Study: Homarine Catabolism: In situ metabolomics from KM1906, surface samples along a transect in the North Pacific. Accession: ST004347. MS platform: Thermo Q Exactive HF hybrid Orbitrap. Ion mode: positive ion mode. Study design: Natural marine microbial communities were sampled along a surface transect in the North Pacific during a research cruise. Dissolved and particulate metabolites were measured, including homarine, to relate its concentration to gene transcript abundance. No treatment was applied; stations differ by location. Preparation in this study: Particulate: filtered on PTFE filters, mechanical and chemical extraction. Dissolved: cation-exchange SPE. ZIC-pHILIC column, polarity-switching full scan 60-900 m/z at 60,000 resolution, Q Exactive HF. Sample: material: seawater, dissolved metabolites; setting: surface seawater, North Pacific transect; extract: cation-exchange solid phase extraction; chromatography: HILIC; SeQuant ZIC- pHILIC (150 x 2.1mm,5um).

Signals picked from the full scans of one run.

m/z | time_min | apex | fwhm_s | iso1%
164.054 | 4.69 | 2.5e4 | 29 | -
394.353 | 4.70 | 1.7e4 | 30 | -
202.144 | 4.70 | 1.5e4 | 6 | -
139.050 | 4.72 | 7.5e4 | 12 | -
213.066 | 4.72 | 5.3e4 | 37 | -
165.139 | 4.72 | 2.5e4 | 6 | -
359.054 | 4.72 | 1.7e4 | 15 | -
144.081 | 4.72 | 1.6e4 | 14 | -
200.968 | 4.72 | 1.6e4 | 17 | -
130.109 | 4.72 | 1.5e4 | 5 | -
169.122 | 4.72 | 1.5e4 | 19 | -
141.047 | 4.73 | 3.6e4 | 33 | -
126.066 | 4.73 | 2.0e4 | 55 | -
107.086 | 4.73 | 2.0e4 | 13 | -
416.374 | 4.73 | 2.0e4 | 49 | -
126.092 | 4.73 | 1.8e4 | 33 | -
155.107 | 4.73 | 1.7e4 | 32 | -
188.128 | 4.73 | 1.6e4 | 17 | -
209.154 | 4.73 | 1.5e4 | 16 | -
273.089 | 4.75 | 6.4e4 | 34 | -
97.051 | 4.75 | 2.8e4 | 17 | -
101.080 | 4.75 | 1.6e4 | 12 | -
316.285 | 4.75 | 1.5e4 | 19 | -
172.133 | 4.75 | 1.5e4 | 7 | -
208.181 | 4.76 | 2.4e4 | 180 | -
186.009 | 4.76 | 2.1e4 | 28 | -
98.049 | 4.76 | 2.1e4 | 27 | -
156.991 | 4.76 | 2.0e4 | 30 | -
265.178 | 4.76 | 1.8e4 | 17 | -
356.280 | 4.76 | 1.7e4 | 8 | -
252.123 | 4.76 | 1.6e4 | 12 | -
139.076 | 4.78 | 1.9e4 | 33 | -
355.935 | 4.78 | 1.5e4 | 20 | -
147.081 | 4.79 | 2.1e4 | 30 | -
350.327 | 4.79 | 1.9e4 | 37 | -
227.293 | 4.79 | 1.8e4 | 18 | -
170.081 | 4.79 | 1.7e4 | 7 | -
97.042 | 4.81 | 4.0e4 | 25 | -
211.200 | 4.81 | 1.8e4 | 23 | -
322.910 | 4.81 | 1.7e4 | 6 | -
146.081 | 4.83 | 4.7e4 | 40 | -
157.170 | 4.83 | 2.1e4 | 33 | -
251.223 | 4.83 | 2.0e4 | 81 | -
391.961 | 4.83 | 1.7e4 | 6 | -
411.057 | 4.83 | 1.6e4 | 19 | -
337.330 | 4.83 | 1.6e4 | 7 | -
388.212 | 4.84 | 2.9e4 | 67 | -
147.055 | 4.84 | 2.6e4 | 32 | -
160.133 | 4.84 | 2.2e4 | 44 | -
278.903 | 4.87 | 2.6e4 | 49 | -
258.280 | 4.87 | 1.8e4 | 13 | -
240.233 | 4.87 | 1.5e4 | 28 | -
115.051 | 4.89 | 2.2e4 | 30 | -
182.082 | 4.89 | 1.9e4 | 28 | -
167.082 | 4.89 | 1.7e4 | 33 | -
399.891 | 4.89 | 1.6e4 | 27 | -
681.486 | 4.89 | 1.5e4 | 9 | -
275.278 | 4.90 | 1.6e4 | 27 | -
297.042 | 4.90 | 1.5e4 | 12 | -
158.081 | 4.92 | 2.2e4 | 37 | -
168.066 | 4.92 | 1.9e4 | 53 | -
552.872 | 4.92 | 1.7e4 | 32 | -
227.289 | 4.95 | 1.9e4 | 45 | -
172.884 | 4.95 | 1.7e4 | 6 | -
82.066 | 4.95 | 1.6e4 | 18 | -
133.064 | 4.95 | 1.5e4 | 18 | -
210.076 | 4.96 | 2.3e4 | 46 | -
113.071 | 4.96 | 2.0e4 | 59 | -
246.243 | 4.96 | 2.0e4 | 28 | -
185.154 | 4.96 | 1.5e4 | 19 | -
316.285 | 4.96 | 1.5e4 | 10 | -
114.067 | 4.98 | 4.5e4 | 34 | -
126.092 | 4.98 | 1.6e4 | 15 | -
189.149 | 4.98 | 1.5e4 | 13 | -
255.075 | 5.00 | 1.8e4 | 20 | -
140.144 | 5.01 | 3.2e4 | 56 | -
182.118 | 5.01 | 1.5e4 | 37 | -
312.230 | 5.03 | 3.9e4 | 32 | -
126.075 | 5.03 | 2.3e4 | 44 | -
709.516 | 5.03 | 1.9e4 | 30 | -
340.349 | 5.03 | 1.8e4 | 42 | -
107.086 | 5.03 | 1.6e4 | 18 | -
270.038 | 5.03 | 1.5e4 | 15 | -
357.099 | 5.04 | 3.2e4 | 61 | -
275.278 | 5.04 | 1.6e4 | 4 | -
168.158 | 5.04 | 1.5e4 | 14 | -
493.328 | 5.06 | 2.1e4 | 39 | -
437.346 | 5.06 | 1.6e4 | 11 | -
300.998 | 5.07 | 5.1e4 | 34 | -
105.034 | 5.07 | 1.7e4 | 43 | -
141.114 | 5.09 | 6.9e4 | 26 | -
100.040 | 5.09 | 2.5e4 | 54 | -
570.844 | 5.09 | 1.9e4 | 21 | -
425.267 | 5.09 | 1.9e4 | 11 | -
230.085 | 5.09 | 1.8e4 | 19 | -
438.379 | 5.09 | 1.8e4 | 7 | -
264.160 | 5.09 | 1.7e4 | 25 | -
306.181 | 5.09 | 1.6e4 | 25 | -
170.118 | 5.09 | 1.6e4 | 17 | -
366.373 | 5.10 | 1.7e4 | 15 | -
173.129 | 5.10 | 1.6e4 | 7 | -
194.959 | 5.10 | 1.5e4 | 18 | -
256.166 | 5.12 | 3.2e4 | 16 | -
262.172 | 5.12 | 3.0e4 | 21 | -
278.212 | 5.12 | 1.6e4 | 13 | -
111.081 | 5.12 | 1.5e4 | 13 | -
242.945 | 5.13 | 8.3e4 | 25 | -
257.153 | 5.13 | 7.4e4 | 27 | -
216.020 | 5.13 | 4.3e4 | 30 | -
347.150 | 5.13 | 1.8e4 | 7 | -
447.348 | 5.13 | 1.6e4 | 20 | -
334.311 | 5.13 | 1.5e4 | 10 | -
151.110 | 5.15 | 7.7e4 | 29 | -
91.124 | 5.15 | 2.0e4 | 24 | -
239.096 | 5.15 | 2.0e4 | 20 | -
129.139 | 5.15 | 1.8e4 | 9 | -
246.243 | 5.15 | 1.6e4 | 16 | -
141.114 | 5.17 | 7.3e4 | 13 | -
80.050 | 5.17 | 5.8e4 | 49 | -
456.883 | 5.17 | 1.9e4 | 32 | -
535.163 | 5.17 | 1.7e4 | 15 | -
143.084 | 5.18 | 6.9e4 | 4 | -
355.935 | 5.18 | 1.9e4 | 22 | -
198.149 | 5.18 | 1.6e4 | 8 | -
169.122 | 5.18 | 1.5e4 | 10 | -
284.295 | 5.18 | 1.5e4 | 22 | -
131.043 | 5.20 | 4.9e4 | 33 | -
96.056 | 5.20 | 2.5e4 | 19 | -
213.062 | 5.20 | 2.1e4 | 20 | -
460.270 | 5.20 | 1.6e4 | 9 | -
154.119 | 5.21 | 7.6e4 | 21 | -
521.359 | 5.21 | 4.4e4 | 28 | -
128.107 | 5.21 | 2.6e4 | 92 | -
262.144 | 5.21 | 2.3e4 | 56 | -
208.919 | 5.21 | 2.0e4 | 6 | -
354.994 | 5.21 | 1.8e4 | 5 | -
189.149 | 5.21 | 1.8e4 | 16 | -
602.083 | 5.21 | 1.6e4 | 17 | -
113.060 | 5.21 | 1.6e4 | 5 | -
84.058 | 5.23 | 3.2e4 | 47 | -
228.123 | 5.23 | 1.8e4 | 28 | -
142.004 | 5.23 | 1.7e4 | 36 | -
184.038 | 5.23 | 1.7e4 | 17 | -
489.011 | 5.23 | 1.7e4 | 23 | -
312.041 | 5.26 | 5.5e4 | 268 | -
165.125 | 5.26 | 3.5e4 | 32 | -
193.134 | 5.26 | 2.5e4 | 34 | -
485.866 | 5.26 | 2.4e4 | 6 | -
110.060 | 5.26 | 2.2e4 | 18 | -
217.061 | 5.26 | 2.2e4 | 18 | -
125.083 | 5.26 | 1.8e4 | 85 | -
198.128 | 5.27 | 2.9e4 | 17 | -
150.103 | 5.27 | 2.4e4 | 30 | -
385.976 | 5.27 | 2.2e4 | 25 | -
163.108 | 5.27 | 2.1e4 | 27 | -
148.039 | 5.27 | 1.9e4 | 10 | -
579.007 | 5.27 | 1.6e4 | 5 | -
533.280 | 5.27 | 1.5e4 | 9 | -
198.113 | 5.29 | 2.0e4 | 10 | -
148.994 | 5.30 | 4.7e4 | 39 | -
428.276 | 5.30 | 2.5e4 | 7 | -
244.118 | 5.30 | 2.2e4 | 7 | -
239.128 | 5.30 | 1.6e4 | 6 | -
420.332 | 5.32 | 5.0e4 | 88 | -
98.090 | 5.32 | 3.5e4 | 4 | -
517.106 | 5.32 | 2.0e4 | 21 | -
199.049 | 5.32 | 2.0e4 | 82 | -
381.384 | 5.32 | 1.9e4 | 10 | -
512.086 | 5.32 | 1.6e4 | 17 | -
278.203 | 5.32 | 1.5e4 | 7 | -
285.201 | 5.33 | 6.0e4 | 41 | -
189.066 | 5.33 | 4.1e4 | 69 | -
171.138 | 5.33 | 3.3e4 | 56 | -
450.185 | 5.33 | 2.2e4 | 23 | -
438.380 | 5.33 | 1.9e4 | 9 | -
359.205 | 5.33 | 1.7e4 | 6 | -
144.066 | 5.33 | 1.7e4 | 17 | -
107.086 | 5.33 | 1.5e4 | 4 | -
112.095 | 5.35 | 5.8e4 | 105 | -
343.296 | 5.35 | 5.7e4 | 33 | -
404.033 | 5.35 | 4.6e4 | 25 | -
399.109 | 5.35 | 3.4e4 | 45 | -
425.267 | 5.35 | 1.5e4 | 8 | -
192.945 | 5.36 | 6.1e4 | 34 | -
98.090 | 5.36 | 5.8e4 | 4 | -
427.109 | 5.36 | 3.4e4 | 35 | -
199.169 | 5.36 | 3.3e4 | 29 | -
84.058 | 5.36 | 2.6e4 | 12 | -
475.298 | 5.36 | 2.6e4 | 11 | -
409.052 | 5.36 | 2.3e4 | 21 | -
210.076 | 5.36 | 1.9e4 | 15 | -
362.900 | 5.38 | 2.7e4 | 30 | -
117.066 | 5.39 | 3.1e4 | 34 | -
416.373 | 5.39 | 2.4e4 | 9 | -
343.154 | 5.39 | 2.3e4 | 13 | -
123.941 | 5.39 | 2.2e4 | 32 | -
97.992 | 5.39 | 2.0e4 | 26 | -
225.124 | 5.39 | 1.8e4 | 35 | -
265.178 | 5.39 | 1.8e4 | 34 | -
113.079 | 5.41 | 1.9e4 | 14 | -
95.019 | 5.41 | 1.8e4 | 46 | -
82.053 | 5.42 | 4.3e4 | 88 | -
354.099 | 5.42 | 3.5e4 | 23 | -
141.510 | 5.42 | 2.8e4 | 8 | -
132.066 | 5.42 | 2.2e4 | 20 | -
156.991 | 5.42 | 2.2e4 | 5 | -
251.985 | 5.42 | 1.9e4 | 88 | -
142.004 | 5.42 | 1.9e4 | 6 | -
179.064 | 5.42 | 1.9e4 | 7 | -
139.059 | 5.42 | 1.6e4 | 8 | -
141.113 | 5.44 | 8.1e4 | 35 | -
258.120 | 5.44 | 5.5e4 | 33 | -
277.922 | 5.44 | 4.7e4 | 9 | -
128.144 | 5.44 | 2.1e4 | 15 | -
358.234 | 5.44 | 1.9e4 | 41 | -
394.353 | 5.44 | 1.7e4 | 9 | -
149.060 | 5.46 | 3.2e4 | 14 | -
200.128 | 5.46 | 2.4e4 | 55 | -
191.164 | 5.46 | 2.3e4 | 24 | -
185.067 | 5.46 | 2.2e4 | 32 | -
199.054 | 5.46 | 2.0e4 | 15 | -
67.042 | 5.47 | 3.9e4 | 17 | -
213.094 | 5.47 | 2.2e4 | 18 | -
208.181 | 5.47 | 2.2e4 | 9 | -
105.045 | 5.49 | 4.0e4 | 32 | -
69.045 | 5.49 | 1.7e4 | 6 | -
292.014 | 5.50 | 8.8e4 | 612 | -
213.062 | 5.50 | 2.3e4 | 8 | -
133.084 | 5.52 | 5.8e4 | 24 | -
384.359 | 5.52 | 3.7e4 | 74 | -
227.283 | 5.52 | 3.4e4 | 5 | -
186.953 | 5.52 | 2.8e4 | 34 | -
208.170 | 5.52 | 2.7e4 | 20 | -
216.066 | 5.52 | 2.2e4 | 7 | -
290.269 | 5.53 | 6.0e4 | 97 | -
180.096 | 5.53 | 4.9e4 | 22 | -
193.002 | 5.53 | 3.4e4 | 51 | -
319.055 | 5.55 | 5.4e4 | 47 | -
151.091 | 5.55 | 3.6e4 | 36 | -
112.087 | 5.55 | 2.7e4 | 9 | -
339.088 | 5.55 | 2.2e4 | 52 | -
79.042 | 5.55 | 1.8e4 | 8 | -
105.034 | 5.55 | 1.8e4 | 9 | -
141.162 | 5.56 | 4.1e4 | 21 | -
84.057 | 5.56 | 2.3e4 | 5 | -
88.096 | 5.56 | 1.9e4 | 23 | -
134.090 | 5.58 | 9.0e4 | 21 | -
313.144 | 5.58 | 8.9e4 | 575 | 33
98.091 | 5.58 | 8.9e4 | 13 | -
226.160 | 5.58 | 5.7e4 | 31 | -
244.264 | 5.58 | 2.7e4 | 10 | -
159.031 | 5.58 | 2.7e4 | 12 | -
144.081 | 5.58 | 2.6e4 | 46 | -
140.985 | 5.58 | 2.2e4 | 5 | -
182.109 | 5.59 | 4.8e4 | 17 | -
136.102 | 5.59 | 3.4e4 | 6 | -
262.144 | 5.59 | 2.8e4 | 6 | -
111.067 | 5.59 | 2.3e4 | 14 | -
66.035 | 5.61 | 3.1e4 | 44 | -
154.050 | 5.61 | 2.5e4 | 15 | -
219.048 | 5.61 | 2.1e4 | 52 | -
189.148 | 5.61 | 1.6e4 | 7 | -
144.084 | 5.62 | 8.1e4 | 25 | -
335.979 | 5.64 | 4.8e4 | 23 | -
227.282 | 5.64 | 4.0e4 | 23 | -
360.181 | 5.64 | 2.8e4 | 39 | -
96.077 | 5.64 | 2.7e4 | 30 | -
119.061 | 5.65 | 5.7e4 | 33 | -
198.128 | 5.65 | 3.7e4 | 12 | -
84.057 | 5.65 | 3.2e4 | 14 | -
114.105 | 5.65 | 3.0e4 | 37 | -
78.035 | 5.65 | 2.8e4 | 34 | -
89.060 | 5.65 | 2.2e4 | 7 | -
140.950 | 5.65 | 2.1e4 | 12 | -
120.056 | 5.65 | 1.8e4 | 7 | -
140.640 | 5.67 | 5.2e4 | 15 | -
141.510 | 5.67 | 5.1e4 | 14 | -
136.102 | 5.67 | 2.4e4 | 8 | -
68.050 | 5.68 | 3.1e4 | 6 | -
318.028 | 5.70 | 3.9e4 | 25 | -
265.178 | 5.71 | 2.5e4 | 30 | -
475.298 | 5.71 | 2.0e4 | 14 | -
207.018 | 5.73 | 5.0e4 | 208 | -
131.163 | 5.73 | 3.9e4 | 13 | -
117.111 | 5.73 | 2.2e4 | 7 | -
114.067 | 5.74 | 6.1e4 | 23 | -
129.103 | 5.74 | 3.1e4 | 5 | -
71.069 | 5.74 | 2.8e4 | 15 | -
400.888 | 5.76 | 7.4e4 | 35 | -
200.133 | 5.76 | 4.9e4 | 21 | -
216.096 | 5.76 | 4.0e4 | 6 | -
97.051 | 5.76 | 3.0e4 | 18 | -
124.004 | 5.77 | 1.9e4 | 13 | -
81.045 | 5.79 | 9.0e4 | 241 | -
243.207 | 5.79 | 1.9e4 | 20 | -
91.042 | 5.80 | 4.4e4 | 33 | -
140.986 | 5.80 | 2.4e4 | 11 | -
60.058 | 5.80 | 2.0e4 | 12 | -
297.041 | 5.80 | 1.8e4 | 27 | -
216.066 | 5.82 | 3.9e4 | 14 | -
191.164 | 5.82 | 3.6e4 | 14 | -
398.375 | 5.82 | 2.9e4 | 23 | -
181.123 | 5.82 | 2.4e4 | 27 | -
104.037 | 5.82 | 2.0e4 | 5 | -
708.512 | 5.83 | 3.9e4 | 226 | -
157.170 | 5.83 | 2.0e4 | 5 | -
102.067 | 5.85 | 5.1e4 | 26 | -
324.217 | 5.85 | 3.2e4 | 10 | -
332.186 | 5.85 | 3.1e4 | 61 | -
170.154 | 5.85 | 2.1e4 | 7 | -
273.254 | 5.85 | 2.0e4 | 33 | -
183.169 | 5.85 | 1.8e4 | 10 | -
118.123 | 5.86 | 5.7e4 | 24 | -
460.270 | 5.86 | 2.1e4 | 7 | -
62.044 | 5.86 | 2.1e4 | 16 | -
210.029 | 5.86 | 1.7e4 | 9 | -
199.049 | 5.86 | 1.6e4 | 81 | -
121.072 | 5.88 | 2.9e4 | 15 | -
680.481 | 5.88 | 2.5e4 | 12 | -
286.213 | 5.88 | 2.4e4 | 54 | -
155.118 | 5.88 | 2.2e4 | 40 | -
198.128 | 5.88 | 2.0e4 | 81 | -
709.516 | 5.88 | 1.6e4 | 5 | -
211.200 | 5.89 | 1.8e4 | 8 | -
65.027 | 5.91 | 2.4e4 | 10 | -
316.189 | 5.93 | 1.8e4 | 19 | -
284.295 | 5.94 | 1.5e4 | 17 | -
258.280 | 5.96 | 1.6e4 | 9 | -
141.113 | 5.97 | 7.1e4 | 7 | -
194.998 | 5.97 | 2.0e4 | 19 | -
278.212 | 5.97 | 1.5e4 | 10 | -
208.170 | 5.99 | 1.9e4 | 69 | -
302.306 | 5.99 | 1.9e4 | 15 | -
334.311 | 5.99 | 1.9e4 | 12 | -
88.022 | 5.99 | 1.5e4 | 15 | -
428.276 | 6.00 | 2.0e4 | 34 | -
170.154 | 6.00 | 1.8e4 | 6 | -
114.105 | 6.02 | 1.8e4 | 72 | -
312.229 | 6.03 | 2.4e4 | 68 | -
104.037 | 6.03 | 1.8e4 | 16 | -
318.301 | 6.03 | 1.8e4 | 31 | -
113.071 | 6.03 | 1.7e4 | 17 | -
256.059 | 6.03 | 1.6e4 | 15 | -
195.027 | 6.05 | 5.8e4 | 40 | -
153.091 | 6.05 | 1.9e4 | 25 | -
218.212 | 6.05 | 1.7e4 | 16 | -
366.373 | 6.05 | 1.6e4 | 19 | -
160.133 | 6.06 | 1.7e4 | 36 | -
344.299 | 6.06 | 1.6e4 | 11 | -
115.087 | 6.06 | 1.6e4 | 14 | -
313.176 | 6.08 | 2.1e4 | 83 | -
226.211 | 6.08 | 1.9e4 | 14 | -
425.267 | 6.08 | 1.6e4 | 22 | -
141.114 | 6.10 | 7.4e4 | 7 | -
173.130 | 6.10 | 2.2e4 | 11 | -
127.125 | 6.10 | 2.2e4 | 24 | -
158.097 | 6.10 | 1.9e4 | 15 | -
411.057 | 6.10 | 1.8e4 | 7 | -
128.071 | 6.11 | 1.6e4 | 61 | -
136.062 | 6.14 | 1.9e4 | 8 | -
125.091 | 6.16 | 5.6e4 | 98 | -
258.930 | 6.16 | 3.4e4 | 21 | -
108.045 | 6.16 | 1.9e4 | 28 | -
98.061 | 6.16 | 1.8e4 | 49 | -
126.055 | 6.17 | 5.5e4 | 16 | -
166.086 | 6.17 | 1.9e4 | 32 | -
268.155 | 6.17 | 1.5e4 | 13 | -
141.114 | 6.22 | 7.9e4 | 7 | -
496.876 | 6.22 | 1.5e4 | 7 | -
65.027 | 6.22 | 1.5e4 | 36 | -
140.959 | 6.24 | 8.8e4 | 35 | -
180.952 | 6.24 | 2.6e4 | 31 | -
175.140 | 6.24 | 1.9e4 | 26 | -
282.006 | 6.24 | 1.8e4 | 19 | -
289.249 | 6.25 | 3.2e4 | 92 | -
225.135 | 6.25 | 2.3e4 | 65 | -
213.114 | 6.25 | 1.7e4 | 26 | -
143.978 | 6.25 | 1.5e4 | 15 | -
183.169 | 6.27 | 1.9e4 | 71 | -
255.075 | 6.27 | 1.5e4 | 31 | -
164.035 | 6.28 | 2.7e4 | 23 | -
193.134 | 6.30 | 2.1e4 | 72 | -
371.327 | 6.31 | 1.9e4 | 50 | -
200.968 | 6.31 | 1.6e4 | 8 | -
101.080 | 6.31 | 1.6e4 | 38 | -
126.055 | 6.33 | 4.6e4 | 8 | -
352.048 | 6.35 | 3.3e4 | 32 | -
181.986 | 6.36 | 2.2e4 | 31 | -
136.062 | 6.36 | 1.7e4 | 10 | -
356.280 | 6.36 | 1.6e4 | 30 | -
399.395 | 6.38 | 3.9e4 | 4 | -
96.056 | 6.38 | 3.8e4 | 10 | -
120.056 | 6.38 | 3.6e4 | 15 | -
107.061 | 6.38 | 3.2e4 | 15 | -
244.264 | 6.38 | 3.0e4 | 46 | -
493.328 | 6.38 | 1.8e4 | 47 | -
126.066 | 6.38 | 1.7e4 | 54 | -
709.516 | 6.38 | 1.6e4 | 8 | -
225.937 | 6.38 | 1.6e4 | 20 | -
240.143 | 6.39 | 5.9e4 | 158 | -
